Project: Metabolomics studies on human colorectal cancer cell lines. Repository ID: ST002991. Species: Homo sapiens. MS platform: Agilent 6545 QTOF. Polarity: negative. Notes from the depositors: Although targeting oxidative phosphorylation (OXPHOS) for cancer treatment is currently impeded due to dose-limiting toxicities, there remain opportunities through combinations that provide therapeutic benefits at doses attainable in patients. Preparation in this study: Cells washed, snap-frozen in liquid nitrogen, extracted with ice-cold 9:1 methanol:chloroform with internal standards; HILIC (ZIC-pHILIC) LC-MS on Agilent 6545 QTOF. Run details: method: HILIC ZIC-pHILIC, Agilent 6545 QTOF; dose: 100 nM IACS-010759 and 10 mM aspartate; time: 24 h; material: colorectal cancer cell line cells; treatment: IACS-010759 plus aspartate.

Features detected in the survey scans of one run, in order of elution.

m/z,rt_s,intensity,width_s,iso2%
878.596,196,5.6e3,34,-
832.504,196,4.9e3,18,-
645.450,196,3.7e3,11,-
902.640,196,3.6e3,46,-
672.611,196,3.5e3,32,-
904.625,196,2.9e3,5,-
565.543,196,2.1e3,9,-
721.497,197,9.1e3,37,-
739.510,197,5.6e3,28,-
920.603,197,3.5e3,31,-
712.986,197,3.3e3,17,-
759.511,197,2.9e3,16,-
367.357,197,2.9e3,19,-
733.512,197,2.5e3,6,-
759.563,197,2.3e3,7,-
924.622,197,2.2e3,12,-
1176.773,197,2.1e3,11,-
688.521,197,2.1e3,5,-
473.398,198,7.2e3,36,-
712.502,198,4.5e3,15,-
508.471,198,4.5e3,30,-
882.610,198,3.5e3,24,-
645.599,198,2.5e3,14,-
903.586,198,2.1e3,13,-
811.530,199,1.0e4,39,-
808.549,199,7.3e3,30,-
800.554,199,6.4e3,37,-
535.547,199,5.3e3,3,-
855.585,199,4.4e3,32,-
880.598,199,4.4e3,28,-
851.579,199,4.2e3,8,-
755.567,199,3.3e3,35,-
522.515,199,3.2e3,26,-
709.606,199,2.6e3,55,-
647.464,199,2.5e3,18,-
554.513,199,2.4e3,10,-
738.510,199,1.1e4,30,-
699.496,199,1.0e4,33,-
713.490,199,5.3e3,5,-
195.005,199,4.1e3,85,-
853.573,199,3.6e3,41,-
632.593,199,3.4e3,26,-
309.242,199,3.3e3,18,-
550.518,199,3.1e3,18,-
495.244,199,2.9e3,31,-
711.490,199,2.5e3,5,-
341.202,199,2.4e3,12,-
339.222,200,1.1e4,43,-
529.461,200,9.1e3,22,-
666.637,200,6.1e3,32,-
644.595,200,4.3e3,30,-
621.627,200,4.2e3,6,-
697.483,200,3.9e3,33,-
737.515,200,3.7e3,53,-
561.503,200,3.2e3,41,-
785.519,200,2.8e3,25,-
692.465,200,2.4e3,13,-
903.640,200,2.2e3,11,-
853.610,200,2.1e3,7,-
480.969,200,2.1e3,22,-
535.518,201,1.1e4,30,-
727.539,201,8.7e3,38,-
534.487,201,7.3e3,32,-
769.555,201,7.3e3,40,-
854.585,201,7.0e3,37,-
730.546,201,6.3e3,40,-
771.565,201,5.4e3,40,-
285.221,201,5.3e3,33,-
305.247,201,5.3e3,30,-
671.464,201,4.7e3,41,-
618.579,201,4.1e3,30,-
719.482,201,3.7e3,23,-
827.560,201,3.7e3,38,-
890.673,201,3.0e3,45,-
591.612,201,2.9e3,27,-
782.574,201,2.8e3,9,-
635.642,201,2.8e3,11,-
433.138,201,2.7e3,26,-
353.209,201,2.5e3,26,-
901.618,201,2.5e3,13,-
395.388,201,2.3e3,18,-
666.448,201,2.2e3,14,-
339.347,201,2.1e3,16,-
740.525,201,1.1e4,37,-
634.610,201,8.6e3,29,-
754.563,201,4.7e3,32,-
753.552,201,4.4e3,42,-
734.507,201,4.2e3,43,-
600.503,201,3.9e3,53,-
810.673,201,3.7e3,36,-
645.457,201,3.5e3,18,-
798.532,201,3.1e3,17,-
660.624,201,3.0e3,26,-
797.546,201,2.6e3,14,-
665.623,201,2.5e3,10,-
718.478,201,2.2e3,5,-
828.574,202,6.9e3,44,-
698.501,202,6.8e3,17,-
756.579,202,6.1e3,39,77
856.598,202,5.6e3,34,-
563.503,202,4.9e3,34,-
591.579,202,4.6e3,30,-
181.005,202,4.3e3,93,-
419.254,202,4.0e3,49,-
592.579,202,3.5e3,32,-
283.206,202,3.3e3,32,-
508.498,202,2.8e3,16,-
285.241,202,2.7e3,17,-
580.511,202,2.4e3,20,-
921.602,202,2.3e3,11,-
675.494,202,2.3e3,18,-
644.461,202,2.1e3,5,-
830.590,203,9.6e3,39,-
852.573,203,7.5e3,39,-
564.547,203,7.4e3,32,-
736.514,203,7.3e3,48,-
826.556,203,6.0e3,38,-
858.615,203,5.6e3,34,-
634.640,203,5.4e3,32,-
339.325,203,3.9e3,41,-
534.559,203,3.3e3,40,-
673.622,203,2.6e3,24,-
718.560,203,2.6e3,9,-
618.609,203,2.5e3,19,-
923.605,203,2.5e3,15,-
280.262,203,2.2e3,11,-
770.565,203,9.3e3,41,-
798.642,203,8.1e3,36,-
674.631,203,5.4e3,36,-
112.986,203,5.0e3,18,-
522.486,203,4.8e3,35,-
686.514,203,4.1e3,39,-
632.627,203,4.1e3,32,-
825.661,203,3.6e3,35,-
494.993,203,3.3e3,7,-
676.656,203,3.3e3,32,-
269.247,203,3.0e3,18,-
900.622,203,3.0e3,11,-
183.012,203,2.7e3,24,-
904.650,203,2.6e3,18,-
638.607,203,2.6e3,24,-
601.512,203,2.4e3,26,-
644.625,203,2.4e3,7,-
657.487,203,2.2e3,16,-
783.594,203,2.1e3,8,-
779.563,204,9.2e3,47,-
329.248,204,6.4e3,37,-
301.216,204,5.2e3,31,-
534.512,204,4.0e3,3,-
922.613,204,3.4e3,32,-
732.491,204,3.0e3,13,-
340.225,204,2.8e3,25,-
266.150,204,2.6e3,14,-
825.547,204,2.3e3,20,-
284.267,205,9.4e3,34,-
621.600,205,7.7e3,29,-
855.500,205,6.0e3,22,-
702.529,205,5.4e3,51,-
672.490,205,5.2e3,41,-
131.008,205,5.1e3,61,-
418.097,205,3.2e3,8,-
544.990,205,3.2e3,12,-
687.519,205,3.0e3,22,-
303.232,205,1.0e4,30,-
327.253,205,8.0e3,32,-
823.579,205,7.6e3,47,-
824.657,205,7.4e3,31,-
662.640,205,4.4e3,30,-
688.488,205,3.6e3,44,-
370.277,205,3.6e3,24,-
688.522,205,2.9e3,18,-
554.511,205,2.8e3,8,-
813.660,205,2.7e3,22,-
780.562,206,8.8e3,53,-
265.166,206,8.8e3,18,-
309.279,206,7.1e3,30,-
827.677,206,6.7e3,37,-
712.484,206,4.3e3,17,-
782.643,206,3.5e3,41,-
337.328,206,2.8e3,26,-
675.635,206,2.7e3,28,-
112.999,206,2.7e3,15,-
267.232,206,2.4e3,16,-
664.622,207,4.7e3,29,-
800.653,207,4.0e3,41,-
635.614,207,4.0e3,31,-
529.485,207,3.5e3,6,-
256.255,207,3.5e3,37,-
144.992,207,3.5e3,26,-
358.240,207,2.6e3,15,-
422.252,207,2.6e3,15,-
305.267,207,2.5e3,25,-
326.186,207,7.8e3,41,-
297.171,207,6.1e3,53,-
328.234,207,5.3e3,30,-
315.156,207,4.3e3,22,-
329.268,207,4.0e3,15,-
651.642,207,2.8e3,22,-
128.035,207,2.3e3,7,-
770.597,208,5.8e3,3,-
535.547,208,4.8e3,24,-
781.568,208,4.5e3,54,-
336.347,208,3.8e3,39,-
309.300,208,3.7e3,20,-
327.184,208,2.8e3,18,-
643.483,208,2.3e3,7,-
712.624,208,2.3e3,26,-
315.136,209,7.9e3,22,-
844.945,209,4.1e3,99,-
555.270,209,4.0e3,27,-
304.236,209,2.7e3,14,-
891.675,209,2.5e3,20,-
279.252,209,2.5e3,22,-
690.445,209,2.5e3,19,-
307.264,209,2.4e3,5,-
875.671,209,9.0e3,53,-
303.252,209,5.8e3,9,-
812.658,209,4.8e3,36,-
279.232,209,4.6e3,32,-
254.220,209,2.7e3,7,-
731.535,209,2.7e3,7,-
717.555,210,6.5e3,47,-
253.235,210,5.7e3,36,-
311.294,210,4.4e3,32,-
227.201,210,4.0e3,26,-
301.236,210,3.3e3,19,-
732.539,210,2.7e3,5,-
881.547,211,7.4e3,9,-
298.128,211,7.1e3,14,-
298.153,211,5.4e3,28,-
444.995,211,3.5e3,26,-
635.643,211,2.7e3,9,-
590.621,211,2.3e3,26,-
389.157,211,2.2e3,22,-
194.988,211,8.2e3,87,-
698.503,211,6.2e3,5,-
829.690,211,2.1e3,12,-
873.645,212,1.1e4,45,-
296.157,212,3.7e3,23,-
193.087,212,2.3e3,11,-
267.179,213,7.0e3,31,-
624.152,213,5.6e3,45,-
60.994,213,5.6e3,45,-
799.645,213,4.4e3,37,-
858.551,213,4.4e3,9,-
494.993,213,3.2e3,7,-
361.259,213,3.1e3,46,-
178.099,213,2.8e3,8,-
241.216,213,2.4e3,8,-
731.544,213,2.4e3,13,-
480.968,213,2.3e3,64,-
130.993,213,9.6e3,67,-
207.138,213,7.9e3,22,-
860.591,213,5.7e3,29,-
299.200,213,4.7e3,27,-
207.156,213,4.0e3,14,-
327.179,213,2.9e3,26,-
236.173,213,2.4e3,7,-
860.631,214,4.6e3,22,-
284.287,214,4.6e3,20,-
281.002,214,3.8e3,12,-
712.525,214,3.6e3,20,-
247.454,214,3.3e3,11,-
696.487,214,2.8e3,47,-
210.090,214,2.7e3,5,-
618.477,214,2.5e3,33,-
474.401,214,2.4e3,7,-
321.133,214,2.3e3,9,-
735.526,215,5.9e3,64,-
882.523,215,5.6e3,21,-
279.178,215,5.6e3,30,-
418.099,215,3.6e3,8,-
394.996,215,3.5e3,13,-
272.141,215,3.3e3,16,-
271.227,215,2.5e3,26,-
277.144,215,7.1e3,20,-
235.188,215,6.3e3,20,-
429.354,215,5.3e3,31,-
61.010,215,4.3e3,39,-
277.164,215,3.5e3,19,-
118.016,215,2.9e3,78,-
227.219,215,2.5e3,6,-
617.499,215,2.2e3,30,-
265.171,216,6.1e3,3,-
209.154,216,5.4e3,34,-
388.177,216,4.0e3,14,-
258.153,216,3.1e3,9,-
642.483,216,2.5e3,37,-
221.154,217,1.0e4,20,-
616.469,217,8.2e3,57,-
236.105,217,6.9e3,18,-
711.622,217,5.0e3,52,-
221.172,217,4.8e3,28,-
225.149,217,3.9e3,59,-
236.123,217,3.8e3,16,-
251.165,217,3.6e3,16,-
247.170,217,3.5e3,36,-
209.171,217,3.0e3,30,-
299.220,217,2.9e3,20,-
718.557,217,2.6e3,5,-
782.578,217,2.5e3,19,-
336.326,217,7.7e3,40,-
388.154,217,6.7e3,41,-
220.146,217,4.5e3,16,-
832.504,217,3.0e3,16,-
900.609,217,2.6e3,11,-
220.165,217,2.4e3,3,-
738.501,218,6.1e3,7,-
270.141,218,4.8e3,34,-
321.210,218,4.6e3,27,-
291.159,218,4.5e3,62,-
698.505,218,4.5e3,27,-
712.514,218,3.2e3,21,-
296.178,218,2.6e3,9,-
243.123,218,2.3e3,5,-
244.155,219,7.3e3,19,-
241.161,219,5.9e3,16,-
353.047,219,4.6e3,26,-
794.948,219,4.0e3,99,-
273.133,219,3.9e3,31,-
617.471,219,3.4e3,56,-
739.516,219,3.2e3,4,-
522.282,219,3.5e3,37,-
353.071,219,2.7e3,24,-
714.502,220,9.0e3,33,-
265.174,220,5.9e3,18,-
324.173,220,2.6e3,4,-
771.603,220,2.5e3,16,-
732.552,220,2.3e3,7,-
383.351,220,2.1e3,7,-
197.154,221,3.8e3,16,-
195.139,221,2.7e3,15,-
465.327,222,7.4e3,7,-
120.053,222,4.1e3,32,-
855.506,222,3.7e3,5,-
857.601,222,2.5e3,14,-
813.661,222,2.1e3,6,-
146.040,223,2.3e3,14,-
380.997,223,2.2e3,5,-
231.004,224,5.6e3,122,-
524.296,224,3.5e3,47,-
370.278,224,2.2e3,11,-
171.139,224,3.7e3,16,-
255.123,224,2.3e3,38,-
183.012,224,2.3e3,5,-
643.488,224,2.2e3,16,-
773.531,225,6.3e3,17,-
715.506,225,4.7e3,15,-
833.605,225,4.2e3,30,-
250.977,225,3.1e3,11,-
732.545,225,2.4e3,6,-
78.960,225,2.2e3,4,-
599.500,226,8.9e3,55,-
335.221,226,3.5e3,47,-
352.075,226,2.5e3,32,-
325.204,226,1.1e4,3,-
388.177,226,3.6e3,8,-
560.899,226,3.1e3,10,-
238.126,227,3.3e3,22,-
240.158,227,2.3e3,23,-
329.190,228,7.8e3,25,-
288.163,228,3.7e3,15,-
861.660,228,3.4e3,7,-
597.303,228,3.3e3,39,-
739.508,228,3.1e3,15,-
314.195,228,2.8e3,18,-
644.984,228,2.7e3,6,-
157.138,228,1.1e4,15,-
253.144,228,8.0e3,22,-
253.162,228,4.3e3,30,-
599.318,228,3.1e3,43,-
235.007,229,2.9e3,32,-
209.095,230,9.2e3,15,-
180.989,230,8.3e3,93,-
862.650,230,4.2e3,26,-
808.553,230,4.2e3,7,-
78.960,230,2.3e3,5,-
807.570,231,6.8e3,27,-
732.555,231,2.3e3,9,-
209.112,232,4.1e3,18,-
270.206,232,3.5e3,22,-
312.192,232,2.7e3,12,-
877.676,232,2.4e3,14,-
326.208,232,2.2e3,14,-
380.998,232,2.1e3,4,-
715.544,233,6.3e3,12,-
330.979,233,5.8e3,99,-
840.565,233,5.2e3,7,-
389.076,233,2.7e3,28,-
295.002,233,2.5e3,53,-
315.172,234,3.5e3,15,-
303.252,234,2.7e3,10,-
313.169,234,1.1e4,30,-
840.533,234,6.1e3,7,-
430.973,234,3.1e3,89,-
197.155,234,2.1e3,12,-
880.599,234,2.1e3,20,-
746.543,235,9.8e3,7,-
418.098,235,4.2e3,29,-
494.992,235,3.5e3,9,-
